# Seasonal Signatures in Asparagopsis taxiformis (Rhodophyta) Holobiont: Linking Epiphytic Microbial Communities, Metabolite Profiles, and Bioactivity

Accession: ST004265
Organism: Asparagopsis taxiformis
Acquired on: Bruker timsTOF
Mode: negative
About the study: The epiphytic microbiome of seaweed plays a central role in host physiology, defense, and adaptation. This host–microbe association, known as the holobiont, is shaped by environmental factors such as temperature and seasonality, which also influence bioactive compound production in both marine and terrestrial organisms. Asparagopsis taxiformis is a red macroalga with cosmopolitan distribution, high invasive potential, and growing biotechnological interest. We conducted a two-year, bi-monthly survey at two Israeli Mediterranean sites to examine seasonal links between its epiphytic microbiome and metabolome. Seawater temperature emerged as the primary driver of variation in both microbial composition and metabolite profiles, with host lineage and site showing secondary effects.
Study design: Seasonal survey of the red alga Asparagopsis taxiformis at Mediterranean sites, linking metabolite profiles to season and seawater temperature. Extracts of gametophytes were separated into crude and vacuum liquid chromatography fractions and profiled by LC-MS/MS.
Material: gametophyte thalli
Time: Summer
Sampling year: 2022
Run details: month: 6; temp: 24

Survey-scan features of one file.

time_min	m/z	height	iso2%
9.26	731.0701	9.2e3	-
9.26	499.3644	8.6e3	-
9.29	489.4164	4.1e4	-
9.29	663.1435	2.5e4	-
9.29	465.3717	2.2e4	33
9.29	429.3952	2.1e4	-
9.29	665.1416	1.7e4	-
9.32	415.3067	1.2e5	5
9.32	401.2912	3.7e4	-
9.32	671.4285	7.9e3	-
9.32	541.2662	4.7e3	-
9.35	307.2647	1.3e4	-
9.35	713.4378	9.3e3	-
9.35	543.2657	6.1e3	-
9.35	553.2944	4.6e3	-
9.38	172.9107	1.7e4	-
9.38	495.2696	1.6e4	97
9.38	509.2857	1.6e4	85
9.38	451.2620	1.2e4	-
9.38	741.3544	1.1e4	-
9.38	727.3389	1.1e4	-
9.42	269.2490	4.4e5	2
9.42	443.2423	5.4e4	50
9.42	487.2386	1.7e4	27
9.42	485.2407	1.2e4	-
9.42	599.5445	1.0e4	-
9.42	449.2644	1.0e4	-
9.42	494.3491	9.2e3	-
9.42	236.9164	8.5e3	-
9.42	469.3901	6.8e3	-
9.45	138.9402	5.8e4	-
9.45	140.9381	5.5e4	-
9.45	124.9245	3.9e4	-
9.45	126.9223	3.5e4	-
9.45	839.4975	6.8e3	-
9.45	282.2808	4.6e3	-
9.48	453.2712	2.0e4	13
9.48	532.3648	1.5e4	-
9.48	369.3378	1.4e4	-
9.51	479.3743	7.6e4	-
9.51	658.2779	2.2e4	-
9.51	672.2932	1.7e4	-
9.51	305.2492	1.5e4	-
9.51	466.3624	5.2e3	-
9.54	242.1766	2.3e4	-
9.54	587.2143	1.3e4	55
9.54	585.2167	6.8e3	-
9.54	715.4582	6.7e3	-
9.54	297.2799	4.6e3	-
9.57	720.2947	4.7e3	-
9.60	847.5212	1.9e4	-
9.60	281.1400	9.6e3	-
9.60	898.9960	9.2e3	-
9.60	896.9980	8.4e3	-
9.60	323.2599	5.4e3	-
9.64	219.1394	3.7e4	-
9.64	765.4827	3.4e4	-
9.64	395.3170	3.0e4	-
9.64	157.1235	1.5e4	-
9.64	295.1557	7.0e3	-
9.67	567.3907	1.0e4	-
9.67	623.1906	7.3e3	83
9.70	339.3273	2.0e5	3
9.70	295.2648	1.2e5	-
9.70	669.6219	5.0e3	-
9.73	423.4211	7.1e3	-
9.73	223.0287	6.4e3	-
9.73	517.3905	6.2e3	-
9.76	686.3090	3.8e5	6
9.76	700.3246	2.4e5	6
9.76	516.2885	3.7e4	4
9.76	369.3015	3.4e4	-
9.76	640.3035	3.0e4	6
9.76	476.2761	1.6e4	-
9.76	496.2824	1.5e4	-
9.76	556.3015	1.3e4	-
9.76	680.3185	1.2e4	-
9.76	536.2948	5.6e3	-
9.76	501.2580	5.5e3	93
9.79	312.2912	3.7e4	-
9.79	676.2786	1.2e4	36
9.79	405.0371	9.4e3	-
9.79	493.3903	9.1e3	-
9.79	332.2975	7.7e3	-
9.79	666.3031	6.0e3	-
9.79	305.0037	5.3e3	-
9.79	345.0159	4.6e3	-
9.82	658.2780	3.8e4	5
9.82	672.2933	2.6e4	-
9.82	391.0217	8.5e3	-
9.82	488.2579	5.1e3	-
9.82	612.2730	4.7e3	-
9.86	473.2827	1.1e4	-
9.86	365.3430	1.0e4	-
9.86	799.5206	6.2e3	-
9.86	849.5369	4.7e3	-
9.89	417.3227	1.5e4	-
9.89	924.5732	1.0e4	-
9.89	403.3082	5.9e3	-
9.92	283.2645	4.8e6	2
